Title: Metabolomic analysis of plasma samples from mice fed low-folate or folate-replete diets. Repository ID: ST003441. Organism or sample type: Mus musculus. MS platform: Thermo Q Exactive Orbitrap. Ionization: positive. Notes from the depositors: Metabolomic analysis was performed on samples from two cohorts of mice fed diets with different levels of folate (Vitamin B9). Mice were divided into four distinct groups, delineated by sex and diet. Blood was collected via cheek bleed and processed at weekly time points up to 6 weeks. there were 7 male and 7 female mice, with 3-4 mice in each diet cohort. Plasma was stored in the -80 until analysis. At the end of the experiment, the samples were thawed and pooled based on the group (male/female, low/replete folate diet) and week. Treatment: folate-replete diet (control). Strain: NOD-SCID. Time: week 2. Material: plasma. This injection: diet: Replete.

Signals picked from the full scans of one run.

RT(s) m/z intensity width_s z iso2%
167 127.039 4.2e5 9 - -
167 110.071 3.7e5 25 - -
167 205.090 3.4e5 34 - -
167 101.071 3.2e5 6 - -
167 138.103 1.7e5 20 - -
167 271.166 1.6e5 7 - -
167 136.100 1.6e5 19 - -
167 178.108 1.6e5 25 - -
167 689.557 1.5e5 19 - -
167 806.608 1.4e5 14 - -
167 796.524 1.3e5 55 - -
167 229.155 1.2e5 18 - -
167 144.985 1.1e5 18 - -
167 164.093 7.7e4 9 - -
169 202.258 2.7e5 14 - -
169 92.732 1.4e5 8 - -
169 131.070 1.4e5 14 - -
169 284.295 1.3e5 43 - -
169 127.087 1.2e5 50 - -
169 136.062 1.2e5 25 - -
169 202.199 1.1e5 14 - -
169 202.147 1.0e5 5 - -
169 92.601 9.9e4 6 - -
170 226.069 6.3e5 33 - -
170 181.097 5.7e5 21 - -
170 203.178 3.7e5 12 - -
170 85.065 2.6e5 8 - -
170 160.097 2.5e5 34 - -
170 246.187 2.2e5 20 - -
170 175.087 1.9e5 39 - -
170 87.287 1.7e5 6 - -
170 430.380 1.5e5 25 - -
170 358.207 1.5e5 19 - -
170 250.988 1.1e5 18 - -
170 126.091 1.1e5 13 - -
171 116.071 6.2e5 35 - -
171 102.091 5.4e5 22 - -
171 123.117 1.5e5 31 - -
171 171.138 1.5e5 159 - -
171 856.580 1.3e5 21 - -
